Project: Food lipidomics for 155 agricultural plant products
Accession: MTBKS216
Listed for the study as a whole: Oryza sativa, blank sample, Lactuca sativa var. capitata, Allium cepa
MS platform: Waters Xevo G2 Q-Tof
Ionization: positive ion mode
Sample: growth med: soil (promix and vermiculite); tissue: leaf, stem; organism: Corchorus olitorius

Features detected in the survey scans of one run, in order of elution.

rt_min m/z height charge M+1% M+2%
1.53 537.3225 3.8e2 - - -
1.53 817.1180 1.2e3 - - -
1.53 1036.5611 6.2e2 2 70 -
1.53 1225.6702 4.4e2 - - -
1.53 149.9373 3.7e2 - - -
1.54 227.2040 5.0e2 - - -
1.54 335.2599 4.8e2 - - -
1.54 497.3124 9.5e2 - - -
1.54 410.2762 9.1e2 - - -
1.54 546.3624 6.5e2 - - -
1.55 817.4336 3.4e2 - - -
1.56 171.1465 8.4e2 - - -
1.56 278.2199 5.4e2 - - -
1.57 618.4327 8.0e2 - - -
1.57 144.9857 3.9e2 - - -
1.57 241.2181 3.7e2 - - -
1.57 583.4208 3.4e2 - - -
1.57 383.2843 3.5e2 - - -
1.58 169.1312 4.6e2 - - -
1.58 149.9321 7.9e2 - - -
1.58 367.2865 3.6e2 - - -
1.59 520.3373 1.6e3 - - -
1.59 213.1843 3.5e2 - - -
1.60 354.2729 1.1e3 - - -
1.60 383.2769 4.9e2 - - -
1.60 497.3015 3.9e2 - - -
1.60 299.2757 3.7e2 - - -
1.60 190.9582 1.0e3 - - -
1.60 261.2208 7.4e2 - - -
1.60 227.2006 4.7e2 - - -
1.60 575.3978 3.9e2 - - -
1.61 516.3286 5.5e2 - - -
1.61 171.1549 5.1e2 - - -
1.61 560.3819 5.0e2 - - -
1.62 546.3652 1.1e3 - - -
1.62 583.4063 6.3e2 - - -
1.62 619.4335 5.7e2 - - -
1.62 188.9512 4.5e2 - - -
1.62 149.0270 3.8e2 - - -
1.62 618.4211 1.2e3 - - -
1.62 602.4358 5.3e2 - - -
1.62 830.5990 4.2e2 - - -
1.62 553.2792 4.1e2 1 43 -
1.62 243.2152 3.6e2 - - -
1.63 574.3991 6.6e2 - - -
1.63 602.4157 5.7e2 - - -
1.63 1037.8171 5.0e2 - - -
1.64 301.2182 6.0e2 - - -
1.64 298.2738 1.4e3 - - -
1.64 1032.3064 6.1e2 - - -
1.64 169.1361 5.3e2 - - -
1.64 1033.0486 4.6e2 - - -
1.64 1032.7883 4.0e2 - - -
1.64 354.2695 1.4e3 - - -
1.64 1032.5526 8.4e2 - - -
1.64 1032.0546 3.6e2 - - -
1.65 149.9320 1.0e3 - - -
1.65 521.3569 4.7e2 - - -
1.65 181.1247 3.4e2 - - -
1.66 600.4271 4.5e2 - - -
1.67 618.4289 1.3e3 - - -
1.67 1036.0685 4.2e2 - - -
1.67 227.1979 4.6e2 - - -
1.67 342.2918 8.7e2 - - -
1.67 155.9761 3.8e2 - - -
1.67 241.2161 3.7e2 - - -
1.68 601.4183 1.4e3 - - -
1.68 125.1014 4.3e2 - - -
1.68 403.2292 9.8e2 - - -
1.69 328.2799 3.6e2 - - -
1.69 615.4144 4.6e2 - - -
1.70 188.9562 6.0e2 - - -
1.70 583.4113 4.3e2 - - -
1.70 228.2298 4.0e2 - - -
1.71 114.0945 7.7e2 - - -
1.71 499.1259 6.3e2 - - -
1.71 272.2551 5.6e2 - - -
1.71 199.1697 7.3e2 - - -
1.72 619.4207 4.7e2 - - -
1.72 188.9603 7.6e2 - - -
1.73 521.3390 8.8e2 - - -
1.73 619.4353 8.8e2 - - -
1.73 318.2970 3.6e2 - - -
1.74 149.0214 6.0e2 - - -
1.74 294.2404 3.8e2 - - -
1.74 213.1916 3.7e2 - - -
1.74 302.3054 9.8e2 - - -
1.74 170.1267 5.0e2 - - -
1.75 521.3494 6.9e2 - - -
1.75 615.4030 5.3e2 - - -
1.75 147.9327 1.1e3 - - -
1.75 169.1281 3.4e2 - - -
1.75 584.4182 3.4e2 - - -
1.76 170.1302 8.2e2 - - -
1.77 688.4948 4.6e2 - - -
1.77 144.9803 3.6e2 - - -
1.77 538.3574 6.6e2 - - -
1.77 326.3794 5.5e2 - - -
1.77 111.0919 5.4e2 - - -
1.77 633.4034 3.6e2 - - -
1.77 301.2115 3.6e2 - - -
1.78 188.9510 8.4e2 - - -
1.78 585.4313 4.8e2 1 54 -
1.78 617.4141 3.8e2 - - -
1.79 556.4459 5.9e2 - - -
1.79 1026.0548 3.7e2 - - -
1.80 149.0262 5.2e2 - - -
1.80 171.1504 8.4e2 - - -
1.81 512.4138 6.6e2 - - -
1.81 988.5609 4.3e2 - - -
1.81 1361.7559 4.3e2 - - -
1.82 1021.5553 5.6e2 - - -
1.82 602.4227 9.8e2 - - -
1.82 1022.0417 7.7e2 - - -
1.82 616.3877 4.0e2 - - -
1.82 598.4061 3.8e2 - - -
1.83 1021.2995 9.5e2 2 82 -
1.83 533.3423 5.4e2 - - -
1.83 621.4070 3.8e2 - - -
1.84 519.3439 7.5e2 - - -
1.84 603.4207 6.6e2 - - -
1.85 468.3906 7.7e2 - - -
1.85 575.3725 4.5e2 - - -
1.85 144.9842 3.6e2 - - -
1.86 574.3654 7.4e2 - - -
1.86 228.2329 6.2e2 - - -
1.86 532.3708 1.1e3 - - -
1.86 616.4028 5.5e2 - - -
1.87 169.1338 5.2e2 - - -
1.87 275.1981 4.8e2 - - -
1.87 188.9577 7.5e2 - - -
1.87 190.9558 6.1e2 - - -
1.87 585.4275 5.9e2 - - -
1.87 583.4043 3.5e2 - - -
1.87 275.2030 3.9e2 - - -
1.88 619.4390 1.2e3 - - -
1.88 188.9623 1.1e3 - - -
1.88 170.1317 7.3e2 - - -
1.89 614.2406 9.1e2 - - -
1.89 255.2316 3.7e2 - - -
1.89 740.4532 3.5e2 - - -
1.89 763.4178 9.3e2 - - -
1.89 344.3197 8.2e2 - - -
1.89 424.3669 4.1e2 - - -
1.90 617.4249 7.7e2 - - -
1.90 597.3903 5.5e2 - - -
1.90 759.4607 6.3e2 - - -
1.90 407.2766 8.5e2 - - -
1.90 188.9590 6.3e2 - - -
1.90 616.4137 5.0e2 - - -
1.90 355.2892 3.8e2 - - -
1.90 129.1044 3.8e2 - - -
1.91 615.2384 1.0e3 1 48 -
1.91 616.4053 7.7e2 - - -
1.91 169.1322 5.0e2 - - -
1.91 586.4256 3.8e2 - - -
1.91 758.4502 1.4e3 - - -
1.91 497.3453 1.0e3 - - -
1.91 614.2195 4.3e2 - - -
1.91 1037.5655 3.9e2 - - -
1.92 763.4089 1.2e3 - - -
1.92 1381.4254 4.4e2 - - -
1.92 1375.7345 6.5e2 - - -
1.93 1380.7526 7.3e2 1 98 -
1.93 1037.3111 6.4e2 - - -
1.93 111.0907 5.2e2 - - -
1.93 355.2765 4.4e2 - - -
1.93 279.1623 3.6e2 - - -
1.93 1033.5460 1.3e3 - - -
1.93 171.1490 8.4e2 - - -
1.93 1382.0864 6.3e2 - - -
1.93 633.4040 4.1e2 - - -
1.93 599.3974 3.5e2 - - -
1.94 128.1082 4.4e2 - - -
1.94 301.2155 4.0e2 - - -
1.94 1040.0756 3.4e2 - - -
1.94 1381.3967 6.3e2 - - -
1.94 603.4336 4.7e2 - - -
1.94 614.2444 3.8e2 - - -
1.94 1031.5594 3.7e2 - - -
1.95 585.4168 5.8e2 - - -
1.95 243.2080 4.4e2 - - -
1.95 170.1202 4.0e2 - - -
1.95 128.1056 3.6e2 - - -
1.95 213.1796 3.6e2 - - -
1.95 149.9293 8.9e2 - - -
1.95 188.9529 7.2e2 - - -
1.95 190.9542 4.5e2 - - -
1.95 1040.2983 3.7e2 - - -
1.95 336.2605 3.7e2 - - -
1.96 454.2919 1.1e3 1 23 -
1.96 149.0238 5.8e2 - - -
1.97 354.2670 1.1e3 - - -
1.97 171.1390 4.1e2 - - -
1.97 584.4198 3.7e2 - - -
1.97 111.0932 5.5e2 - - -
1.97 319.2840 5.2e2 - - -
1.97 286.3184 5.1e2 - - -
1.97 213.1845 3.9e2 - - -
1.98 602.4310 1.4e3 - - -
1.98 619.4070 8.5e2 - - -
1.98 585.4254 6.0e2 - - -
1.98 170.1327 4.7e2 - - -
1.98 583.4252 3.9e2 - - -
1.98 1033.5796 5.8e2 - - -
1.98 169.1356 5.7e2 - - -
1.98 586.4363 4.2e2 - - -
1.99 497.3328 6.1e2 - - -
1.99 384.3106 4.8e2 - - -
1.99 335.2579 1.1e3 - - -
1.99 1033.5722 8.2e2 - - -
1.99 1033.8209 4.6e2 - - -
2.00 300.2868 5.2e2 - - -
2.00 255.2357 3.8e2 - - -
2.00 301.2217 3.6e2 - - -
2.00 111.0902 3.5e2 - - -
2.01 170.1245 5.7e2 - - -
2.01 207.1605 4.4e2 - - -
2.01 129.1027 4.4e2 - - -
2.02 243.2116 1.0e3 - - -
2.02 1377.0860 7.2e2 - - -
2.02 392.2695 5.1e2 - - -
2.02 354.2606 1.1e3 - - -
2.02 376.2718 7.1e2 - - -
2.02 391.2810 4.0e2 - - -
2.03 1370.4124 1.4e3 3 251 -
2.03 1372.4000 1.1e3 - - -
2.03 506.3359 5.7e2 - - -
2.03 1377.4378 4.3e2 - - -
2.05 1372.4308 1.5e3 - - -
2.05 633.4192 5.6e2 - - -
2.06 1036.3144 1.3e3 - - -
2.06 1037.5715 7.7e2 - - -
2.06 583.4114 7.1e2 1 56 -
2.06 188.9558 6.0e2 - - -
2.06 1375.0802 5.6e2 3 246 -
2.06 621.4446 5.4e2 - - -
2.06 1027.5425 7.7e2 - - -
2.06 1036.0631 7.0e2 - - -
2.06 1036.8185 6.6e2 - - -
2.07 190.9539 7.7e2 - - -
2.07 1377.0837 5.4e2 - - -
2.07 603.4347 3.7e2 - - -
2.07 1381.4181 3.7e2 - - -
2.08 170.1300 6.6e2 - - -
2.08 674.4334 6.5e2 - - -
2.08 1036.5664 5.7e2 - - -
2.08 888.5298 4.5e2 - - -
2.08 1031.5728 1.3e3 - - -
2.08 565.4013 4.8e2 - - -
2.08 686.4493 9.3e2 - - -
2.09 227.2012 3.7e2 - - -
2.10 171.1499 6.8e2 - - -
2.10 337.3312 6.3e2 - - -
2.11 1028.5441 1.4e3 - - -
2.11 114.0920 4.8e2 - - -
2.11 686.4341 4.2e2 - - -
2.11 888.5125 3.8e2 - - -
2.11 147.9328 9.7e2 - - -
2.11 259.2062 7.6e2 - - -
2.11 169.1316 6.8e2 - - -
2.11 585.4277 6.2e2 1 54 -
2.11 190.9568 5.5e2 - - -
2.11 773.4651 4.7e2 - - -
2.11 798.4936 3.7e2 - - -
2.11 183.1533 3.6e2 - - -
2.11 777.4216 6.7e2 - - -
2.11 599.4103 3.7e2 - - -
2.12 610.1950 5.0e2 - - -
2.12 1030.0774 4.7e2 - - -
2.12 324.2910 3.6e2 - - -
2.12 336.3257 1.0e3 - - -
2.12 840.5392 9.6e2 - - -
2.12 285.2236 6.3e2 - - -
2.13 1029.0701 1.5e3 2 97 -
2.13 584.4123 7.0e2 - - -
2.13 688.4869 5.5e2 - - -
2.13 861.5049 4.0e2 - - -
2.13 772.4720 8.8e2 - - -
2.13 824.5409 4.6e2 - - -
2.13 1372.4229 3.9e2 - - -
2.14 600.4115 1.1e3 - - -
2.14 1371.7691 5.8e2 - - -
2.14 190.9609 4.4e2 - - -
2.15 312.3576 5.3e2 - - -
2.15 582.4019 4.7e2 - - -
2.15 301.2058 4.4e2 - - -
2.16 838.5325 8.0e2 - - -
2.16 787.4958 4.0e2 - - -
2.17 759.4143 5.3e2 - - -
2.17 829.5096 4.6e2 - - -
2.17 169.1370 4.6e2 - - -
2.17 862.5104 4.4e2 - - -
2.17 843.4899 4.1e2 - - -
2.17 788.5023 3.9e2 - - -
2.18 861.4887 1.2e3 - - -
2.18 352.3210 1.1e3 - - -
2.18 384.3252 8.3e2 - - -
2.18 829.5490 5.0e2 - - -
2.18 775.4169 5.0e2 - - -
2.18 829.4790 4.9e2 - - -
2.18 625.4376 4.8e2 - - -
2.18 111.0896 4.5e2 - - -
2.18 841.5680 3.9e2 - - -
2.18 495.3050 3.8e2 - - -
2.18 788.5110 3.6e2 - - -
2.19 845.4931 1.0e3 1 48 -
2.19 184.0747 7.6e2 - - -
2.19 629.2519 5.6e2 - - -
2.20 630.2637 5.5e2 - - -
2.21 633.4104 8.2e2 - - -
2.22 624.4469 4.6e2 - - -
2.23 786.4892 3.7e2 - - -
2.24 338.2799 7.2e2 - - -
2.24 179.0720 5.6e2 - - -
2.25 704.4892 8.4e2 - - -
2.26 704.4733 8.3e2 - - -
2.26 688.4836 5.6e2 - - -
2.26 255.2205 5.1e2 - - -
2.27 599.4140 1.2e3 - - -
2.27 245.2322 7.7e2 - - -
2.27 169.1365 4.5e2 - - -
2.27 207.1668 3.4e2 - - -
2.28 715.3910 1.6e3 - - -
2.28 599.4025 1.5e3 - - -
2.28 281.2454 4.2e2 - - -
2.30 378.2750 1.3e3 - - -
2.30 584.4237 6.2e2 - - -
2.30 361.2933 4.4e2 - - -
2.32 360.3063 5.0e2 - - -
2.32 373.2973 4.9e2 - - -
2.32 332.2757 3.7e2 - - -
2.34 814.5312 6.3e2 - - -
2.34 593.2658 1.2e3 1 20 -
2.34 529.3817 8.8e2 - - -
2.34 170.1291 6.9e2 - - -
2.35 171.1527 8.5e2 - - -
2.35 300.2833 7.1e2 - - -
2.35 603.4528 3.9e2 - - -
2.35 584.4142 3.8e2 - - -
2.35 583.4272 5.3e2 - - -
2.36 529.4000 1.0e3 - - -
2.36 129.1025 4.5e2 - - -
2.36 171.1423 4.4e2 - - -
2.36 111.0818 4.1e2 - - -
2.36 616.4146 9.9e2 - - -
2.36 660.4725 6.1e2 - - -
2.36 768.5172 5.6e2 - - -
2.37 1164.0041 5.3e2 - - -
2.37 768.5288 4.3e2 - - -
2.37 688.4956 4.0e2 - - -
2.37 619.4278 1.6e3 - - -
2.37 188.9596 7.7e2 - - -
2.37 678.4350 4.3e2 - - -
2.37 630.4526 3.8e2 - - -
2.37 620.4482 3.8e2 - - -
2.38 721.4629 6.3e2 - - -
2.38 439.3594 5.0e2 - - -
2.38 629.4477 3.8e2 - - -
2.38 661.4774 3.6e2 - - -
2.39 619.4352 1.5e3 - - -
2.39 702.4604 1.1e3 1 38 -
2.39 859.2389 9.9e2 - - -
2.39 859.4846 6.8e2 - - -
2.39 580.4017 8.1e2 - - -
2.39 826.5168 6.0e2 - - -
2.42 413.3602 1.3e3 - - -
2.42 743.4352 4.4e2 - - -
2.42 738.4918 3.7e2 - - -
2.43 623.4033 7.7e2 - - -
2.43 524.3563 6.1e2 - - -
2.43 300.2915 4.2e2 - - -
2.43 680.4856 9.8e2 1 30 -
2.43 1134.6510 6.3e2 - - -
2.43 524.3718 6.2e2 - - -
2.43 772.5241 5.1e2 - - -
2.45 660.4795 3.4e2 - - -
2.46 169.1332 7.7e2 - - -
2.49 690.5067 7.9e2 - - -
2.49 285.2196 5.0e2 - - -
2.50 696.4749 1.2e3 - - -
2.50 643.4752 5.8e2 - - -
2.50 129.1027 3.9e2 - - -
2.50 714.4870 3.8e2 - - -
2.52 604.4317 1.5e3 - - -
2.52 282.2798 7.2e2 - - -
2.52 221.1539 6.7e2 - - -
2.52 183.1424 4.0e2 - - -
2.54 748.4702 1.1e3 - - -
2.55 854.9885 1.3e3 - - -
2.55 586.4246 8.9e2 - - -
2.55 678.4628 6.2e2 - - -
2.55 169.1375 3.9e2 - - -
2.57 167.1064 1.3e3 - - -
2.57 182.1275 8.7e2 - - -
2.57 645.4149 6.7e2 - - -
2.57 547.3965 6.4e2 - - -
2.57 283.2023 5.0e2 - - -
2.57 712.4739 4.9e2 - - -
2.57 790.5449 4.7e2 - - -
